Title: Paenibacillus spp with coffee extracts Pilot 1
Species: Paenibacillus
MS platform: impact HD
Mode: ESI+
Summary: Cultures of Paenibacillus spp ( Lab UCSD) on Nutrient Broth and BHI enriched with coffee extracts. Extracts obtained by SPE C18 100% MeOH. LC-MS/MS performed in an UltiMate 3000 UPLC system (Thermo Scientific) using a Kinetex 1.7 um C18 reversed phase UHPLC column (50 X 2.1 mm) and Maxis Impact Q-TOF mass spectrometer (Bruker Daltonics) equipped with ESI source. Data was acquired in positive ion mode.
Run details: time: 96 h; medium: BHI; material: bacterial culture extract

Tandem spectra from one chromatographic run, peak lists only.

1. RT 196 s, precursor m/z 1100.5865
ms2 <- data.frame(peak_mz = c(594.3247, 1100.5836, 365.2082, 595.3259, 838.4506, 337.2116, 230.0931, 839.4500, 609.3391, 871.4742, 245.1084, 360.1799, 872.4780, 366.2112, 217.1109, 596.3320, 263.1209, 577.2980),
  intensity = c(100, 56, 47, 33, 33, 28, 19, 19, 17, 14, 9, 8, 7, 7, 7, 7, 7, 6))

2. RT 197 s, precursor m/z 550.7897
ms2 <- data.frame(peak_mz = c(361.1539, 230.0933, 343.1414, 337.2104, 136.0434, 365.2064, 183.1230, 229.1335, 70.0209, 155.0526, 325.1316, 213.0645, 217.1109, 362.1569, 235.1233, 245.1073, 263.1203, 231.0964),
  intensity = c(100, 60, 34, 23, 17, 15, 15, 14, 13, 12, 11, 11, 11, 10, 9, 8, 8, 8))

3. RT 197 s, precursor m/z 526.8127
ms2 <- data.frame(peak_mz = c(229.1338, 70.0210, 230.1369, 86.0557, 313.6786, 441.7556, 169.1066, 183.1236, 155.0525, 410.2426, 523.3309, 442.2589, 398.7360, 376.2086, 393.2167, 342.1905, 171.0860, 336.1919),
  intensity = c(100, 14, 14, 10, 9, 8, 7, 7, 6, 6, 6, 5, 5, 5, 4, 4, 4, 4))

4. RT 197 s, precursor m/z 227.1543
ms2 <- data.frame(peak_mz = c(154.1298, 114.0558, 86.0558, 182.1277, 72.0006, 98.0581, 182.0579, 227.1532, 112.0773, 199.1573, 112.9992, 183.1305, 114.0076, 155.1331, 96.0428, 181.1429, 126.0582, 115.0595),
  intensity = c(100, 84, 81, 47, 35, 28, 15, 12, 12, 9, 6, 5, 5, 4, 4, 4, 4, 3))

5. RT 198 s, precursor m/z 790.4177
ms2 <- data.frame(peak_mz = c(383.2190, 790.4172, 229.1339, 286.1605, 384.2224, 261.1055, 233.1082, 530.2946, 155.0524, 120.0464, 245.1095, 408.1834, 230.1371, 136.0438, 217.1117, 337.2119, 531.2994, 627.3497),
  intensity = c(100, 70, 65, 28, 22, 21, 17, 15, 14, 12, 10, 9, 9, 8, 7, 6, 6, 5))

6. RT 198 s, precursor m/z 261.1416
ms2 <- data.frame(peak_mz = c(120.0463, 188.1183, 103.0169, 105.0329, 112.9990, 132.0482, 121.0498, 216.1164, 114.0556, 114.0066, 91.0146, 86.0559, 170.0773, 129.0368, 98.9375, 146.0658),
  intensity = c(100, 19, 12, 10, 8, 7, 6, 5, 5, 5, 5, 4, 3, 3, 3, 2))

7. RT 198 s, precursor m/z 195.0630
ms2 <- data.frame(peak_mz = c(138.0346, 195.0631, 110.0352, 123.0091, 83.0193, 127.9697, 154.0440, 150.9379, 109.9550, 109.0027, 145.9817, 132.9261, 139.0350, 178.0273, 181.1435, 81.0033, 98.0217, 167.0449),
  intensity = c(100, 23, 22, 16, 8, 5, 5, 5, 5, 4, 4, 4, 4, 3, 3, 3, 2, 2))

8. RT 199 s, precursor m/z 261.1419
ms2 <- data.frame(peak_mz = c(120.0463, 188.1185, 103.0171, 112.9989, 105.0328, 86.0558, 132.0482, 121.0499, 91.0148, 216.1163, 98.9373, 114.0555, 114.0064, 170.0777, 233.1442, 146.0658),
  intensity = c(100, 28, 12, 10, 9, 7, 7, 5, 5, 5, 4, 4, 4, 4, 2, 2))

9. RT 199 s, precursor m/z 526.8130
ms2 <- data.frame(peak_mz = c(229.1339, 230.1368, 70.0210, 86.0559, 313.6792, 441.7561, 183.1233, 169.1056, 155.0524, 523.3317, 398.7365, 442.2578, 342.1925, 410.2427, 240.1381, 171.0858, 376.2088, 393.2146),
  intensity = c(100, 12, 12, 11, 7, 7, 7, 7, 6, 6, 5, 5, 5, 5, 4, 4, 4, 4))

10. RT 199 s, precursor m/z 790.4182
ms2 <- data.frame(peak_mz = c(383.2197, 790.4183, 229.1345, 286.1613, 384.2233, 261.1060, 233.1087, 120.0468, 530.2948, 155.0522, 136.0437, 408.1831, 245.1102, 230.1357, 183.1236, 505.2407, 70.0212, 390.1707),
  intensity = c(100, 71, 69, 31, 24, 21, 19, 14, 14, 13, 12, 10, 10, 7, 7, 7, 7, 7))

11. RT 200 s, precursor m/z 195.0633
ms2 <- data.frame(peak_mz = c(138.0349, 195.0629, 110.0353, 123.0090, 132.9264, 83.0187, 150.9383, 109.0030, 139.0379, 70.0199, 124.0777, 154.0439, 111.0189, 98.0215),
  intensity = c(100, 30, 26, 15, 5, 5, 4, 4, 3, 3, 3, 3, 2, 2))

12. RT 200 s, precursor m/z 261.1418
ms2 <- data.frame(peak_mz = c(120.0463, 188.1184, 103.0167, 112.9992, 86.0557, 105.0327, 132.0486, 98.9372, 91.0145, 121.0495, 114.0561, 114.0065, 170.0782, 216.1159, 84.9988, 130.0322, 233.1440, 189.1217),
  intensity = c(100, 32, 12, 12, 11, 9, 7, 6, 5, 5, 4, 4, 4, 3, 3, 3, 2, 2))

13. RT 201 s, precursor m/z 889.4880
ms2 <- data.frame(peak_mz = c(383.2194, 627.3503, 229.1339, 384.2227, 889.4872, 628.3528, 286.1604, 217.1117, 245.1095, 263.1217, 360.1812, 399.1939, 530.2955, 155.0524, 235.1239, 230.1372, 337.2109, 790.4178),
  intensity = c(100, 36, 29, 22, 17, 13, 12, 10, 10, 9, 8, 6, 5, 5, 4, 3, 3, 3))

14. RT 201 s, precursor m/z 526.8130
ms2 <- data.frame(peak_mz = c(229.1338, 230.1370, 70.0209, 86.0558, 441.7557, 313.6781, 155.0525, 183.1237, 523.3324, 169.1067, 171.0855, 410.2429, 143.0871, 442.2592, 376.2065, 398.7359, 336.1915, 342.1917),
  intensity = c(100, 13, 10, 10, 9, 8, 7, 6, 6, 5, 5, 4, 4, 4, 4, 4, 4, 3))

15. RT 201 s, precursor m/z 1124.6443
ms2 <- data.frame(peak_mz = c(926.5037, 781.4642, 927.5072, 1124.6437, 583.3232, 782.4682, 928.5092, 584.3262, 455.2594, 344.1702, 342.1689, 653.4020, 472.2351, 783.4696, 682.3940, 454.2239, 472.2869, 555.3276),
  intensity = c(100, 53, 52, 52, 42, 23, 15, 14, 14, 11, 10, 9, 9, 6, 6, 5, 5, 4))

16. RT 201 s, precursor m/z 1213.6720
ms2 <- data.frame(peak_mz = c(594.3239, 1213.6708, 365.2083, 595.3267, 838.4504, 337.2110, 839.4534, 984.5617, 609.3388, 1001.5175, 230.0929, 985.5659, 596.3282, 366.2113, 577.2977, 245.1086, 1002.5188, 610.3413),
  intensity = c(100, 43, 30, 29, 28, 15, 15, 15, 13, 10, 9, 7, 7, 6, 5, 5, 5, 4))

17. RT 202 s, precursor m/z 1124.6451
ms2 <- data.frame(peak_mz = c(926.5042, 927.5074, 781.4641, 1124.6431, 583.3228, 782.4676, 928.5096, 455.2600, 584.3267, 342.1693, 344.1699, 472.2347, 653.4033, 682.3944, 783.4708, 454.2241, 555.3290, 472.2870),
  intensity = c(100, 53, 52, 47, 45, 23, 16, 14, 14, 11, 11, 10, 8, 7, 6, 6, 5, 5))

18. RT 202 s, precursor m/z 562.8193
ms2 <- data.frame(peak_mz = c(344.1700, 171.1219, 227.0816, 455.2593, 199.0838, 342.1698, 472.2861, 245.1082, 199.1198, 229.0966, 427.2619, 456.2619, 326.1579, 70.0207, 217.1125, 555.3268, 120.0463, 292.1497),
  intensity = c(100, 95, 87, 84, 71, 66, 43, 41, 39, 32, 29, 28, 27, 26, 25, 25, 25, 24))

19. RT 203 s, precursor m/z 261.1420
ms2 <- data.frame(peak_mz = c(98.9371, 120.0462, 116.9508, 134.9650, 188.1191, 110.0357, 130.0329, 152.9779, 86.0551, 91.0150, 114.0552, 103.0180, 113.0002, 132.0488, 259.1018, 158.9673, 170.0388, 99.9410),
  intensity = c(100, 64, 39, 19, 11, 10, 9, 8, 7, 7, 7, 7, 7, 5, 5, 4, 4, 4))

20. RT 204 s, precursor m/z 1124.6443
ms2 <- data.frame(peak_mz = c(926.5046, 927.5092, 781.4651, 1124.6455, 583.3235, 782.4676, 928.5107, 584.3234, 455.2586, 344.1700, 342.1714, 472.2336, 653.4062, 783.4734, 682.3951, 472.2864, 555.3287, 454.2235),
  intensity = c(100, 52, 48, 43, 41, 22, 16, 14, 12, 11, 11, 8, 7, 5, 5, 5, 5, 5))

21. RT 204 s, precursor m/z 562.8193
ms2 <- data.frame(peak_mz = c(227.0813, 344.1695, 171.1225, 199.0840, 455.2565, 244.1091, 245.1096, 136.0443, 70.0207, 342.1709, 472.2873, 120.0461, 492.2144, 229.1333, 217.1123, 110.0352, 211.1213, 129.0694),
  intensity = c(100, 91, 80, 69, 64, 59, 56, 51, 46, 43, 38, 37, 37, 34, 33, 33, 32, 30))

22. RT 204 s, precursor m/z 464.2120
ms2 <- data.frame(peak_mz = c(407.6671, 408.1693, 464.2122, 358.1319, 136.0440, 408.6714, 120.0471, 129.0685, 86.0558, 110.0359, 159.0633, 72.0373, 333.1432, 407.1794, 70.0201, 229.1320, 409.6634, 116.0354),
  intensity = c(100, 55, 31, 23, 18, 14, 11, 10, 10, 8, 7, 6, 5, 4, 4, 4, 4, 4))

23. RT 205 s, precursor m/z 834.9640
ms2 <- data.frame(peak_mz = c(292.1136, 229.1338, 421.1632, 136.0438, 834.9633, 181.0712, 624.8754, 169.1055, 730.3760, 422.1673, 275.0857, 625.3769, 293.1170, 197.1042, 310.1980, 258.0898, 625.8779, 230.1384),
  intensity = c(100, 78, 70, 59, 39, 38, 25, 22, 22, 20, 20, 19, 18, 18, 14, 13, 13, 13))

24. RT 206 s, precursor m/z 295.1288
ms2 <- data.frame(peak_mz = c(120.0466, 222.1062, 130.0321, 112.9990, 103.0171, 121.0498, 131.0393, 91.0142, 205.0766, 144.0500, 119.0394),
  intensity = c(100, 19, 14, 12, 9, 7, 6, 3, 2, 2, 2))

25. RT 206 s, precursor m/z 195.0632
ms2 <- data.frame(peak_mz = c(138.0346, 195.0631, 110.0348, 123.0086, 83.0193, 132.9257, 139.0378, 109.0040, 150.9396, 154.0450, 124.0785, 98.0220, 91.0153, 69.0002),
  intensity = c(100, 28, 24, 16, 8, 6, 5, 4, 4, 4, 4, 4, 2, 2))

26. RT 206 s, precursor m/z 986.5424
ms2 <- data.frame(peak_mz = c(480.2761, 365.2077, 986.5424, 724.4047, 337.2112, 481.2799, 725.4080, 366.2123, 609.3400, 263.1216, 871.4800, 360.1815, 245.1076, 338.2136, 217.1124, 627.3491, 482.2860, 183.1236),
  intensity = c(100, 56, 39, 32, 29, 24, 15, 11, 11, 10, 9, 9, 9, 7, 7, 7, 7, 6))

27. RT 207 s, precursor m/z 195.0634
ms2 <- data.frame(peak_mz = c(138.0345, 110.0351, 195.0630, 123.0090, 83.0198, 154.0440, 109.0033, 139.0363, 132.9249, 98.0229, 150.9385, 69.0001, 111.0363, 70.0208),
  intensity = c(100, 23, 23, 18, 9, 7, 6, 5, 4, 3, 3, 3, 2, 2))

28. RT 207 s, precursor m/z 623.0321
ms2 <- data.frame(peak_mz = c(540.0034, 623.0317, 477.9835, 558.0150, 475.9884, 393.9622, 455.9817, 413.9684, 415.9642, 331.9412, 541.0043, 351.9491, 289.9269, 457.9783, 290.9114, 353.9446, 269.9196, 329.9464),
  intensity = c(100, 90, 37, 32, 24, 22, 19, 14, 14, 12, 10, 9, 8, 7, 5, 5, 5, 5))

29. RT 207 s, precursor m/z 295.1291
ms2 <- data.frame(peak_mz = c(120.0463, 222.1067, 130.0318, 112.9982, 121.0498, 103.0177, 131.0384, 98.9372, 205.0780, 91.0140, 110.0358, 144.0501, 148.0450),
  intensity = c(100, 17, 17, 11, 8, 7, 6, 6, 4, 3, 3, 2, 2))

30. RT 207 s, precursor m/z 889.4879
ms2 <- data.frame(peak_mz = c(383.2190, 229.1329, 627.3502, 384.2225, 245.1087, 217.1124, 889.4858, 263.1213, 628.3505, 286.1604, 360.1803, 244.1098, 155.0528, 136.0437, 230.0914, 428.2096, 230.1376, 235.1256),
  intensity = c(100, 40, 27, 23, 18, 15, 15, 13, 12, 11, 11, 10, 10, 9, 8, 6, 5, 5))

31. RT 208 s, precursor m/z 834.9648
ms2 <- data.frame(peak_mz = c(229.1341, 292.1140, 136.0439, 421.1643, 181.0712, 244.1103, 834.9534, 341.1685, 120.0459, 624.8773, 197.1047, 169.1064, 360.1841, 604.3167, 230.0933, 625.3826, 832.4743, 211.1213),
  intensity = c(100, 73, 60, 47, 41, 33, 31, 29, 27, 23, 21, 20, 20, 19, 18, 16, 15, 14))

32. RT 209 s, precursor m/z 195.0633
ms2 <- data.frame(peak_mz = c(138.0347, 110.0353, 195.0638, 123.0084, 83.0193, 150.9401, 132.9271, 139.0370, 109.0045, 98.0219, 154.0434),
  intensity = c(100, 27, 24, 13, 7, 6, 6, 6, 4, 4, 3))

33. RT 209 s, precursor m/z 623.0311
ms2 <- data.frame(peak_mz = c(540.0035, 623.0314, 477.9846, 558.0141, 393.9626, 475.9883, 455.9816, 415.9643, 413.9695, 331.9404, 541.0046, 351.9485, 457.9777, 289.9282, 125.9581, 269.9207, 287.9316, 311.9326),
  intensity = c(100, 92, 40, 33, 24, 22, 19, 16, 14, 12, 11, 10, 7, 7, 6, 6, 5, 4))

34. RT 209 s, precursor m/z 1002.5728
ms2 <- data.frame(peak_mz = c(383.2196, 627.3500, 1002.5722, 229.1343, 384.2226, 628.3533, 790.4175, 286.1609, 217.1114, 620.3450, 213.1378, 791.4226, 245.1095, 376.2136, 408.1822, 399.1944, 473.2699, 530.2937),
  intensity = c(100, 43, 24, 24, 20, 17, 16, 11, 9, 8, 7, 7, 7, 7, 6, 6, 6, 6))

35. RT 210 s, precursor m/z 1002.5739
ms2 <- data.frame(peak_mz = c(383.2196, 627.3499, 1002.5734, 229.1339, 384.2219, 628.3534, 790.4172, 286.1605, 217.1123, 791.4199, 245.1098, 376.2129, 399.1942, 213.1372, 408.1837, 530.2947, 620.3435, 136.0438),
  intensity = c(100, 42, 26, 26, 21, 19, 16, 9, 8, 8, 7, 7, 7, 7, 7, 6, 6, 5))

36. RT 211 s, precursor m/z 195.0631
ms2 <- data.frame(peak_mz = c(138.0344, 110.0352, 195.0627, 123.0091, 83.0192, 124.0779, 139.0376, 109.0035, 150.9391, 154.0451, 98.0215, 132.9252, 111.0204),
  intensity = c(100, 24, 23, 12, 7, 4, 4, 4, 4, 3, 3, 3, 2))

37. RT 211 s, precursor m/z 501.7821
ms2 <- data.frame(peak_mz = c(229.1343, 185.1392, 136.0440, 217.1108, 383.2180, 245.1077, 155.0533, 213.1373, 286.1587, 120.0472, 86.0562, 70.0209, 261.1054, 399.1928, 183.1225, 230.1371, 233.1078, 384.2243),
  intensity = c(100, 55, 45, 43, 41, 27, 26, 25, 25, 22, 21, 18, 17, 17, 15, 13, 13, 11))

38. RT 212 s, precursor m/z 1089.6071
ms2 <- data.frame(peak_mz = c(383.2196, 627.3499, 1089.6027, 229.1337, 384.2224, 300.1770, 628.3536, 790.4183, 707.3784, 463.2485, 201.1003, 286.1611, 791.4180, 399.1955, 560.3050, 245.1088, 408.1822, 708.3798),
  intensity = c(100, 55, 30, 21, 21, 20, 19, 13, 11, 9, 8, 8, 7, 6, 6, 6, 6, 5))

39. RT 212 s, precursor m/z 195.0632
ms2 <- data.frame(peak_mz = c(138.0344, 110.0348, 195.0632, 123.0088, 154.0438, 139.0365, 83.0185, 132.9258, 109.0042, 150.9385, 98.0209, 70.0204, 124.0123, 124.0774),
  intensity = c(100, 26, 22, 16, 7, 5, 5, 4, 4, 3, 3, 3, 2, 2))

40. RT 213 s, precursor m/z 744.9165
ms2 <- data.frame(peak_mz = c(229.1337, 169.1062, 437.1961, 338.1223, 409.2013, 438.1982, 197.1042, 550.2852, 230.1367, 70.0210, 686.4006, 625.3755, 367.2237, 410.2042, 339.1257, 183.1240, 170.1089, 624.8776),
  intensity = c(100, 74, 55, 38, 38, 16, 16, 16, 12, 11, 10, 8, 8, 7, 6, 6, 6, 6))

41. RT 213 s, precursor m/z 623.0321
ms2 <- data.frame(peak_mz = c(540.0027, 623.0311, 477.9846, 558.0138, 393.9608, 475.9894, 455.9817, 413.9679, 331.9400, 415.9638, 541.0073, 351.9483, 289.9279, 457.9750, 287.9314, 478.9855, 353.9453, 290.9135),
  intensity = c(100, 88, 35, 31, 23, 23, 19, 14, 13, 13, 10, 8, 7, 7, 5, 4, 4, 4))

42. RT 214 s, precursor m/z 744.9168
ms2 <- data.frame(peak_mz = c(229.1332, 169.1068, 437.1967, 338.1211, 409.1984, 70.0210, 197.1029, 438.1969, 550.2856, 244.1093, 230.1381, 86.0553, 410.2039, 686.3981, 339.1250, 120.0461, 170.1091, 136.0416),
  intensity = c(100, 74, 64, 40, 35, 17, 17, 15, 13, 13, 12, 12, 11, 10, 10, 10, 9, 9))

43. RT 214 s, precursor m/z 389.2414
ms2 <- data.frame(peak_mz = c(389.2411, 387.2253, 120.0468, 110.0358, 129.0692, 136.0431, 70.0219, 86.0549, 159.0600, 253.1466, 195.0806, 231.1031, 130.0332, 188.0432, 143.0506, 217.1108, 138.0371, 103.0172),
  intensity = c(100, 60, 4, 4, 4, 3, 2, 2, 2, 2, 2, 2, 1, 1, 1, 1, 1, 1))

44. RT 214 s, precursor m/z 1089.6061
ms2 <- data.frame(peak_mz = c(383.2196, 627.3497, 245.0965, 332.1337, 300.1763, 1089.6078, 583.3223, 628.3533, 229.1346, 827.4379, 790.4201, 384.2195, 360.1805, 828.4359, 244.1104, 707.3801, 463.2466, 584.3265),
  intensity = c(100, 53, 36, 26, 25, 24, 22, 21, 21, 19, 18, 18, 17, 16, 13, 12, 11, 10))

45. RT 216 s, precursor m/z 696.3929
ms2 <- data.frame(peak_mz = c(245.0941, 200.1159, 583.3216, 342.1699, 455.2594, 638.3474, 246.0968, 228.1139, 584.3268, 472.2874, 70.0210, 620.3422, 427.2643, 217.1125, 120.0464, 639.3520, 155.0889, 486.2679),
  intensity = c(100, 45, 35, 20, 18, 15, 13, 12, 10, 10, 9, 8, 7, 7, 6, 6, 6, 6))

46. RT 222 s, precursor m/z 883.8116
ms2 <- data.frame(peak_mz = c(340.1497, 344.1702, 226.0974, 817.1053, 453.2392, 817.4400, 816.7682, 173.1021, 425.2419, 817.7733, 227.0823, 653.3624, 341.1515, 454.2424, 345.1728, 198.0999, 201.0991, 636.3405),
  intensity = c(100, 97, 65, 65, 64, 54, 47, 38, 34, 29, 28, 22, 19, 18, 18, 15, 13, 12))

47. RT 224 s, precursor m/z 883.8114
ms2 <- data.frame(peak_mz = c(344.1703, 340.1494, 453.2403, 226.0977, 881.4303, 227.0832, 173.1014, 583.3234, 245.0980, 653.3605, 817.4413, 345.1741, 425.2445, 817.1024, 230.0927, 229.1342, 198.1002, 199.0846),
  intensity = c(100, 84, 46, 43, 35, 34, 28, 28, 24, 23, 23, 22, 19, 17, 17, 16, 15, 14))

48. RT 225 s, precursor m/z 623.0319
ms2 <- data.frame(peak_mz = c(540.0028, 623.0316, 477.9839, 558.0140, 393.9615, 475.9887, 455.9810, 413.9689, 331.9414, 415.9655, 351.9495, 541.0060, 289.9280, 269.9214, 457.9771, 287.9314, 329.9467, 311.9352),
  intensity = c(100, 95, 38, 33, 27, 26, 22, 16, 15, 15, 11, 11, 8, 5, 5, 5, 5, 5))

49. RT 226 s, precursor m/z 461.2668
ms2 <- data.frame(peak_mz = c(389.2418, 461.2664, 390.2461, 391.2501),
  intensity = c(100, 68, 22, 5))

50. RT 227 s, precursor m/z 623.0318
ms2 <- data.frame(peak_mz = c(540.0034, 623.0318, 477.9845, 558.0146, 393.9626, 475.9881, 455.9813, 415.9655, 413.9688, 331.9404, 541.0051, 351.9484, 457.9771, 289.9283, 287.9301, 290.9124, 373.9540, 333.9376),
  intensity = c(100, 91, 38, 34, 23, 21, 20, 14, 14, 11, 10, 9, 8, 7, 5, 5, 4, 4))

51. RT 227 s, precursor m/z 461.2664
ms2 <- data.frame(peak_mz = c(389.2422, 461.2662, 390.2461, 387.2272, 459.2493, 391.2481),
  intensity = c(100, 65, 22, 9, 5, 3))

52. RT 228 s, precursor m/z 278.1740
ms2 <- data.frame(peak_mz = c(191.0609, 233.1119, 218.0870, 117.0349, 205.0776, 105.0329, 91.0148, 155.0564, 204.0697, 179.0589, 278.1734, 203.0622, 178.0519, 129.0368, 192.0667, 193.0764, 115.0191, 217.0795),
  intensity = c(100, 72, 70, 67, 55, 54, 48, 38, 35, 35, 33, 33, 31, 25, 22, 17, 15, 11))

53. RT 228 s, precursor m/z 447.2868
ms2 <- data.frame(peak_mz = c(447.2866, 445.2706, 70.0207),
  intensity = c(100, 32, 1))

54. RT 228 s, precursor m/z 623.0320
ms2 <- data.frame(peak_mz = c(540.0035, 623.0310, 477.9848, 558.0159, 393.9621, 475.9895, 455.9810, 413.9692, 415.9652, 331.9422, 541.0063, 351.9488, 289.9281, 457.9777, 287.9318, 395.9590, 353.9435, 333.9371),
  intensity = c(100, 95, 40, 34, 25, 25, 22, 16, 14, 13, 11, 9, 9, 8, 5, 5, 5, 5))

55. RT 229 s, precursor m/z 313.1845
ms2 <- data.frame(peak_mz = c(313.1844, 271.1344, 272.1379, 98.9366, 144.0490, 185.0446, 143.0423, 154.0348, 110.0360, 116.9505),
  intensity = c(100, 16, 1, 1, 1, 1, 1, 1, 1, 1))

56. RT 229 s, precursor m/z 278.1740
ms2 <- data.frame(peak_mz = c(191.0607, 218.0870, 117.0349, 233.1119, 105.0329, 205.0778, 91.0145, 179.0590, 155.0563, 203.0620, 204.0691, 178.0514, 129.0367, 192.0667, 278.1737, 217.0793, 115.0187, 193.0757),
  intensity = c(100, 67, 66, 60, 55, 55, 52, 38, 37, 36, 36, 31, 24, 23, 21, 14, 14, 14))

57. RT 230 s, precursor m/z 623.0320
ms2 <- data.frame(peak_mz = c(540.0032, 623.0316, 477.9850, 558.0143, 393.9613, 475.9893, 455.9806, 413.9682, 415.9659, 331.9416, 351.9483, 541.0071, 457.9776, 289.9284, 287.9311, 353.9453, 395.9579, 352.9320),
  intensity = c(100, 91, 39, 37, 25, 25, 21, 17, 14, 13, 11, 10, 7, 7, 4, 4, 4, 4))

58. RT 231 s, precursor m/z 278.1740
ms2 <- data.frame(peak_mz = c(191.0608, 218.0872, 117.0349, 233.1120, 105.0327, 205.0773, 91.0145, 155.0563, 179.0589, 203.0622, 204.0687, 178.0516, 129.0368, 278.1732, 192.0666, 217.0784, 193.0765, 115.0194),
  intensity = c(100, 66, 63, 60, 54, 54, 51, 39, 35, 34, 34, 33, 24, 24, 22, 14, 14, 13))

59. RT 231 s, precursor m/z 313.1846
ms2 <- data.frame(peak_mz = c(313.1846, 271.1343, 272.1387, 110.0342),
  intensity = c(100, 16, 2, 1))

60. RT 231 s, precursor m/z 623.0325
ms2 <- data.frame(peak_mz = c(540.0026, 623.0314, 477.9838, 558.0146, 393.9618, 475.9885, 455.9812, 413.9688, 415.9647, 331.9408, 351.9476, 289.9268, 541.0064, 290.9114, 457.9769, 269.9215, 373.9531, 395.9571),
  intensity = c(100, 88, 37, 31, 26, 22, 21, 16, 14, 13, 10, 9, 9, 5, 5, 5, 5, 5))

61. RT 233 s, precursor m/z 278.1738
ms2 <- data.frame(peak_mz = c(191.0606, 117.0350, 218.0869, 233.1118, 205.0776, 91.0145, 105.0330, 179.0587, 155.0563, 204.0692, 203.0622, 178.0516, 192.0663, 278.1731, 129.0367, 193.0762, 115.0186, 217.0787),
  intensity = c(100, 61, 59, 55, 49, 49, 48, 35, 34, 33, 33, 30, 24, 23, 22, 16, 15, 10))

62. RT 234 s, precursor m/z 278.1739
ms2 <- data.frame(peak_mz = c(191.0602, 117.0350, 105.0326, 218.0871, 233.1113, 205.0776, 91.0147, 155.0565, 204.0695, 179.0588, 203.0617, 178.0511, 278.1733, 129.0365, 192.0665, 115.0189, 193.0767, 217.0789),
  intensity = c(100, 66, 61, 55, 55, 48, 43, 38, 34, 33, 33, 27, 26, 25, 21, 15, 15, 13))

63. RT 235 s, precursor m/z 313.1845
ms2 <- data.frame(peak_mz = c(313.1844, 311.1685, 98.9370, 271.1320, 120.0451, 269.1165, 110.0345, 292.9695, 116.9527, 84.0385, 215.1012, 271.0402, 273.1166, 272.1385, 115.0511, 70.0219, 117.0346, 86.0549),
  intensity = c(100, 34, 14, 13, 8, 7, 7, 6, 6, 5, 5, 4, 4, 3, 3, 3, 3, 3))

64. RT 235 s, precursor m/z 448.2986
ms2 <- data.frame(peak_mz = c(445.2711, 446.2755, 337.2402, 355.2509, 199.1244, 120.0473, 430.2904, 159.0885, 110.0357, 173.1059, 161.1044, 403.2243, 319.2284, 133.0693, 105.0331, 129.0678, 175.0869, 86.0570),
  intensity = c(100, 43, 27, 18, 15, 15, 14, 13, 9, 9, 9, 8, 8, 8, 7, 7, 7, 6))

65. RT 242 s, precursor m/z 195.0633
ms2 <- data.frame(peak_mz = c(138.0344, 110.0352, 195.0630, 123.0088, 83.0192, 139.0363, 109.0031, 150.9380, 98.0215, 70.0204, 69.0001, 154.0444, 132.9263, 111.0195, 124.0776),
  intensity = c(100, 28, 26, 21, 9, 5, 5, 4, 4, 4, 3, 3, 3, 2, 2))

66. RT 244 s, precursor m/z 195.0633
ms2 <- data.frame(peak_mz = c(138.0346, 110.0348, 195.0638, 123.0087, 83.0188, 109.0039, 139.0381, 154.0437, 98.0216, 150.9388, 132.9246, 70.0192, 142.9219),
  intensity = c(100, 27, 24, 22, 8, 5, 5, 4, 4, 4, 3, 2, 2))

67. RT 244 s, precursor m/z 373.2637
ms2 <- data.frame(peak_mz = c(371.2296, 329.1801, 355.2503, 159.0889, 161.1031, 147.0859, 145.0696, 133.0701, 131.0529, 199.1245, 110.0350, 98.9361, 121.0658, 356.2531, 211.1237, 337.2433, 135.0852, 163.0869),
  intensity = c(100, 18, 12, 8, 7, 6, 5, 5, 4, 4, 4, 3, 3, 3, 3, 3, 3, 3))

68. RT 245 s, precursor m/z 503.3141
ms2 <- data.frame(peak_mz = c(503.3156, 110.0354, 465.2481, 447.2390, 183.1230, 483.2552, 116.0356, 336.8820, 501.3076, 136.0452, 411.2099),
  intensity = c(100, 3, 2, 2, 1, 1, 1, 1, 1, 1, 1))

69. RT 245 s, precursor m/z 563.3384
ms2 <- data.frame(peak_mz = c(563.3382, 561.3204, 355.2530, 505.3284, 503.3147, 356.2556, 561.7785, 465.2437, 337.2412, 506.3252, 229.1338, 371.1096, 373.2596, 86.0558, 110.0335, 226.1296, 504.3210, 89.0181),
  intensity = c(100, 64, 18, 15, 9, 8, 8, 7, 7, 6, 6, 6, 5, 5, 5, 5, 4, 4))

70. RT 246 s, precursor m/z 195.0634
ms2 <- data.frame(peak_mz = c(138.0345, 110.0353, 195.0631, 123.0087, 83.0193, 139.0373, 109.0034, 154.0439, 98.0203, 132.9254, 150.9390, 70.0216),
  intensity = c(100, 29, 23, 19, 9, 6, 5, 5, 4, 4, 3, 2))

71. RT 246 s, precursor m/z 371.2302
ms2 <- data.frame(peak_mz = c(371.2299, 329.1802, 330.1841),
  intensity = c(100, 14, 2))

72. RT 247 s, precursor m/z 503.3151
ms2 <- data.frame(peak_mz = c(503.3148, 501.2899, 116.0359, 462.7670, 120.0446, 148.9861, 70.0199, 129.0727, 340.9242, 86.0554, 235.1090, 183.1239, 354.8945, 465.2519, 276.9313, 169.0666, 115.0530, 327.1106),
  intensity = c(100, 5, 4, 3, 2, 2, 2, 2, 2, 2, 2, 2, 2, 2, 2, 2, 2, 2))

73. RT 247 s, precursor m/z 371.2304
ms2 <- data.frame(peak_mz = c(371.2301, 329.1809, 330.1837),
  intensity = c(100, 16, 2))

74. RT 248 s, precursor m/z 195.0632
ms2 <- data.frame(peak_mz = c(138.0343, 110.0354, 195.0635, 123.0088, 83.0186, 139.0372, 98.0219, 154.0441, 132.9268, 109.0038, 72.8935, 150.9399),
  intensity = c(100, 26, 25, 16, 8, 5, 5, 4, 3, 3, 2, 2))
